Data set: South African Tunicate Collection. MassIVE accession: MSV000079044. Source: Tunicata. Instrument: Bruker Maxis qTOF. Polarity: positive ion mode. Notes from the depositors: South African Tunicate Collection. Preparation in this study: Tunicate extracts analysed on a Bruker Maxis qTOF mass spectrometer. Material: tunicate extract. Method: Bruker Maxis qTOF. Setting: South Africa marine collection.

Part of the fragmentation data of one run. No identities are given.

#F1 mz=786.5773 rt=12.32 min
m/z 122.092, intensità 31
m/z 177.129, intensità 20
m/z 187.077, intensità 21
m/z 203.118, intensità 22
m/z 210.843, intensità 20
m/z 235.098, intensità 28
m/z 279.088, intensità 24
m/z 287.197, intensità 22
m/z 305.181, intensità 23
m/z 505.285, intensità 15
m/z 565.299, intensità 14
m/z 609.399, intensità 13
m/z 617.411, intensità 40
m/z 618.397, intensità 18
m/z 674.461, intensità 18
m/z 675.451, intensità 27
m/z 677.423, intensità 42
m/z 677.496, intensità 26
m/z 678.436, intensità 21
m/z 729.507, intensità 63
m/z 730.516, intensità 15
m/z 782.584, intensità 15
m/z 783.207, intensità 19
m/z 783.482, intensità 24
m/z 783.578, intensità 15
m/z 783.633, intensità 14
m/z 784.589, intensità 31
m/z 786.582, intensità 100

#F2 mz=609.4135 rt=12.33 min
m/z 299.058, intensità 1
m/z 330.214, intensità 1
m/z 364.282, intensità 1
m/z 369.203, intensità 4
m/z 370.203, intensità 2
m/z 441.227, intensità 4
m/z 442.215, intensità 1
m/z 442.251, intensità 1
m/z 443.239, intensità 1
m/z 564.560, intensità 1
m/z 590.487, intensità 1
m/z 606.437, intensità 1
m/z 606.518, intensità 1
m/z 606.862, intensità 1
m/z 607.361, intensità 1
m/z 607.444, intensità 1
m/z 607.898, intensità 1
m/z 609.416, intensità 100

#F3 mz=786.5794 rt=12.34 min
m/z 131.087, intensità 22
m/z 207.106, intensità 17
m/z 217.091, intensità 30
m/z 233.129, intensità 22
m/z 235.098, intensità 22
m/z 261.075, intensità 33
m/z 279.088, intensità 49
m/z 280.090, intensità 16
m/z 297.096, intensità 40
m/z 317.178, intensità 20
m/z 353.161, intensità 24
m/z 505.281, intensità 19
m/z 526.830, intensità 28
m/z 561.335, intensità 31
m/z 565.288, intensità 25
m/z 566.311, intensità 18
m/z 600.382, intensità 18
m/z 617.406, intensità 37
m/z 662.623, intensità 22
m/z 674.451, intensità 29
m/z 675.467, intensità 30
m/z 677.423, intensità 47
m/z 729.522, intensità 81
m/z 730.528, intensità 34
m/z 783.604, intensità 26
m/z 783.870, intensità 35
m/z 784.557, intensità 45
m/z 786.584, intensità 100

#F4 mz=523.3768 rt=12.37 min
m/z 129.987, intensità 100

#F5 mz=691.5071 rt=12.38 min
m/z 469.267, intensità 24
m/z 577.381, intensità 30
m/z 579.391, intensità 100
m/z 580.408, intensità 38
m/z 688.475, intensità 20
m/z 689.505, intensità 53

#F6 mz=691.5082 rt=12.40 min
m/z 233.083, intensità 6
m/z 372.346, intensità 7
m/z 465.247, intensità 11
m/z 466.251, intensità 7
m/z 467.254, intensità 6
m/z 505.314, intensità 6
m/z 577.373, intensità 14
m/z 578.373, intensità 13
m/z 579.382, intensità 32
m/z 580.389, intensità 24
m/z 581.398, intensità 8
m/z 635.442, intensità 9
m/z 687.496, intensità 5
m/z 688.806, intensità 8
m/z 689.502, intensità 55
m/z 691.511, intensità 100

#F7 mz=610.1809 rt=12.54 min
m/z 147.065, intensità 15
m/z 149.045, intensità 36
m/z 221.085, intensità 41
m/z 239.094, intensità 23
m/z 267.000, intensità 47
m/z 268.998, intensità 12
m/z 269.978, intensità 12
m/z 281.050, intensità 16
m/z 282.050, intensità 13
m/z 284.035, intensità 10
m/z 285.009, intensità 59
m/z 286.012, intensità 12
m/z 299.063, intensità 50
m/z 300.064, intensità 13
m/z 301.062, intensità 14
m/z 303.015, intensità 22
m/z 344.976, intensità 15
m/z 355.070, intensità 100
m/z 356.070, intensità 40
m/z 357.068, intensità 18
m/z 358.077, intensità 12
m/z 400.987, intensità 12
m/z 415.038, intensità 12
m/z 418.991, intensità 17
m/z 420.004, intensità 12
m/z 578.126, intensità 11
m/z 608.525, intensità 10
m/z 610.181, intensità 61

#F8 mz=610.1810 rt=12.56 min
m/z 149.045, intensità 30
m/z 167.053, intensità 12
m/z 207.035, intensità 11
m/z 221.085, intensità 39
m/z 222.086, intensità 11
m/z 239.096, intensità 33
m/z 240.096, intensità 15
m/z 266.999, intensità 25
m/z 268.001, intensità 12
m/z 281.051, intensità 34
m/z 282.053, intensità 10
m/z 285.010, intensità 50
m/z 286.007, intensità 17
m/z 299.062, intensità 65
m/z 300.064, intensità 14
m/z 326.968, intensità 11
m/z 355.069, intensità 100
m/z 356.070, intensità 51
m/z 357.067, intensità 16
m/z 400.986, intensità 11
m/z 402.982, intensità 8
m/z 415.035, intensità 11
m/z 418.993, intensità 15
m/z 420.994, intensità 11
m/z 489.056, intensità 9
m/z 578.124, intensità 8
m/z 607.529, intensità 7
m/z 610.185, intensità 72

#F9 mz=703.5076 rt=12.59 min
m/z 153.123, intensità 3
m/z 237.082, intensità 2
m/z 237.950, intensità 3
m/z 238.074, intensità 2
m/z 349.125, intensità 4
m/z 367.147, intensità 2
m/z 479.268, intensità 7
m/z 480.272, intensità 2
m/z 535.338, intensità 2
m/z 536.324, intensità 2
m/z 591.391, intensità 30
m/z 592.394, intensità 16
m/z 593.385, intensità 4
m/z 680.093, intensità 3
m/z 689.596, intensità 3
m/z 700.364, intensità 2
m/z 701.447, intensità 3
m/z 701.574, intensità 16
m/z 703.518, intensità 100

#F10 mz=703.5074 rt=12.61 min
m/z 217.106, intensità 1
m/z 238.082, intensità 1
m/z 405.192, intensità 2
m/z 421.848, intensità 1
m/z 461.250, intensità 3
m/z 461.315, intensità 1
m/z 462.255, intensità 2
m/z 479.264, intensità 13
m/z 480.267, intensità 3
m/z 481.271, intensità 1
m/z 517.314, intensità 2
m/z 591.389, intensità 27
m/z 592.389, intensità 10
m/z 593.404, intensità 2
m/z 594.388, intensità 2
m/z 630.862, intensità 1
m/z 647.461, intensità 1
m/z 701.572, intensità 16
m/z 701.857, intensità 1
m/z 703.516, intensità 100

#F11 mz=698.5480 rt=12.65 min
m/z 104.999, intensità 17
m/z 179.076, intensità 17
m/z 181.050, intensità 11
m/z 207.066, intensità 31
m/z 209.083, intensità 11
m/z 235.060, intensità 11
m/z 253.074, intensità 15
m/z 271.921, intensità 11
m/z 309.283, intensità 15
m/z 327.152, intensità 27
m/z 439.267, intensità 30
m/z 442.402, intensità 12
m/z 461.260, intensità 14
m/z 479.262, intensità 24
m/z 479.777, intensità 15
m/z 591.385, intensità 100
m/z 592.416, intensità 16
m/z 681.548, intensità 17
m/z 695.539, intensità 19
m/z 696.526, intensità 11

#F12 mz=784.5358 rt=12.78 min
m/z 107.071, intensità 11
m/z 116.867, intensità 5
m/z 122.096, intensità 100
m/z 123.099, intensità 12
m/z 124.085, intensità 7
m/z 128.107, intensità 4
m/z 495.258, intensità 7
m/z 663.454, intensità 9
m/z 664.443, intensità 5

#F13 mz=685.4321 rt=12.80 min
m/z 497.272, intensità 1
m/z 665.456, intensità 1
m/z 685.430, intensità 100

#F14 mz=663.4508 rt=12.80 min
m/z 327.073, intensità 5
m/z 383.137, intensità 13
m/z 439.200, intensità 47
m/z 440.205, intensità 18
m/z 495.262, intensità 100
m/z 496.265, intensità 29
m/z 497.269, intensità 9
m/z 551.322, intensità 16
m/z 552.327, intensità 7
m/z 607.387, intensità 25
m/z 608.387, intensità 15
m/z 663.448, intensità 83

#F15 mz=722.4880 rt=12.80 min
m/z 439.201, intensità 14
m/z 440.201, intensità 5
m/z 495.262, intensità 58
m/z 496.264, intensità 16
m/z 497.267, intensità 5
m/z 551.324, intensità 27
m/z 552.327, intensità 10
m/z 607.386, intensità 7
m/z 663.449, intensità 70
m/z 664.451, intensità 28
m/z 665.453, intensità 10
m/z 685.430, intensità 100
m/z 686.434, intensità 20

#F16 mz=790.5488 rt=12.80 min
m/z 122.095, intensità 11
m/z 123.095, intensità 10
m/z 124.085, intensità 23
m/z 125.089, intensità 8
m/z 128.106, intensità 100
m/z 129.109, intensità 8
m/z 130.158, intensità 59
m/z 184.074, intensità 6
m/z 200.127, intensità 5
m/z 439.206, intensità 9
m/z 495.264, intensità 16
m/z 496.263, intensità 10
m/z 551.331, intensità 7
m/z 552.336, intensità 5
m/z 607.379, intensità 5
m/z 628.583, intensità 9
m/z 663.450, intensità 17
m/z 664.453, intensità 22
m/z 665.456, intensità 8
m/z 685.430, intensità 5
m/z 786.556, intensità 6
m/z 787.539, intensità 4
m/z 788.544, intensità 5

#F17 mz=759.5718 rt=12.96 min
m/z 94.067, intensità 5
m/z 315.199, intensità 10
m/z 602.194, intensità 7
m/z 657.509, intensità 7
m/z 755.958, intensità 8
m/z 757.497, intensità 9
m/z 757.605, intensità 8
m/z 759.574, intensità 100

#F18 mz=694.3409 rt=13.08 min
m/z 637.294, intensità 10
m/z 638.283, intensità 4
m/z 639.290, intensità 8
m/z 652.968, intensità 7
m/z 653.315, intensità 100
m/z 654.318, intensità 45
m/z 655.319, intensità 40
m/z 656.318, intensità 17
m/z 691.445, intensità 5
m/z 691.707, intensità 6
m/z 692.487, intensità 4

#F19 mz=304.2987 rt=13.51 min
m/z 91.055, intensità 36
m/z 181.024, intensità 15
m/z 212.239, intensità 100
m/z 279.318, intensità 16

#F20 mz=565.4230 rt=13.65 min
m/z 281.300, intensità 9
m/z 282.280, intensità 23
m/z 299.314, intensità 5
m/z 309.327, intensità 6
m/z 310.310, intensità 17
m/z 311.315, intensità 8
m/z 562.343, intensità 4
m/z 562.405, intensità 7
m/z 563.336, intensità 7
m/z 563.378, intensità 4
m/z 565.427, intensità 100

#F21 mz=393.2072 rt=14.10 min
m/z 111.601, intensità 7
m/z 331.176, intensità 5
m/z 391.188, intensità 13
m/z 393.212, intensità 100

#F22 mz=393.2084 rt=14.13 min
m/z 158.963, intensità 4
m/z 295.145, intensità 6
m/z 391.204, intensità 20
m/z 391.294, intensità 4
m/z 393.213, intensità 100

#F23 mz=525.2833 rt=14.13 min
m/z 304.314, intensità 54
m/z 523.280, intensità 100
m/z 523.401, intensità 36
m/z 523.620, intensità 39

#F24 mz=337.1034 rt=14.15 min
m/z 209.111, intensità 53
m/z 335.163, intensità 100

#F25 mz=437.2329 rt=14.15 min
m/z 235.626, intensità 73
m/z 435.223, intensità 100

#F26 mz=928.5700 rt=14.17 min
m/z 158.962, intensità 5
m/z 226.958, intensità 6
m/z 304.994, intensità 10
m/z 925.343, intensità 12
m/z 926.590, intensità 11
m/z 928.581, intensità 100

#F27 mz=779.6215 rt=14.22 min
m/z 121.107, intensità 5
m/z 124.997, intensità 8
m/z 146.978, intensità 4
m/z 168.077, intensità 7
m/z 184.074, intensità 100
m/z 185.073, intensità 19
m/z 210.192, intensità 6
m/z 359.246, intensità 4
m/z 500.283, intensità 4
m/z 589.568, intensità 5
m/z 591.547, intensità 6
m/z 591.580, intensità 9
m/z 592.576, intensità 6
m/z 597.507, intensità 4
m/z 752.551, intensità 6
m/z 776.443, intensità 7
m/z 776.625, intensità 5
m/z 777.525, intensità 5
m/z 777.640, intensità 11
m/z 779.620, intensità 30

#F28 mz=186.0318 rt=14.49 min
m/z 98.967, intensità 10
m/z 101.018, intensità 12
m/z 102.997, intensità 18
m/z 104.996, intensità 7
m/z 114.966, intensità 6
m/z 119.973, intensità 6
m/z 121.008, intensità 8
m/z 139.022, intensità 6
m/z 141.957, intensità 5
m/z 144.023, intensità 16
m/z 145.007, intensità 55
m/z 146.016, intensità 9
m/z 162.032, intensità 5
m/z 163.019, intensità 100
m/z 163.941, intensità 6
m/z 164.026, intensità 17
m/z 181.029, intensità 23

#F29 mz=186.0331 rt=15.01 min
m/z 101.016, intensità 21
m/z 102.996, intensità 33
m/z 118.965, intensità 8
m/z 119.028, intensità 9
m/z 121.005, intensità 22
m/z 126.965, intensità 5
m/z 139.018, intensità 9
m/z 145.006, intensità 79
m/z 145.942, intensità 8
m/z 163.017, intensità 100
m/z 164.027, intensità 6
m/z 181.030, intensità 15
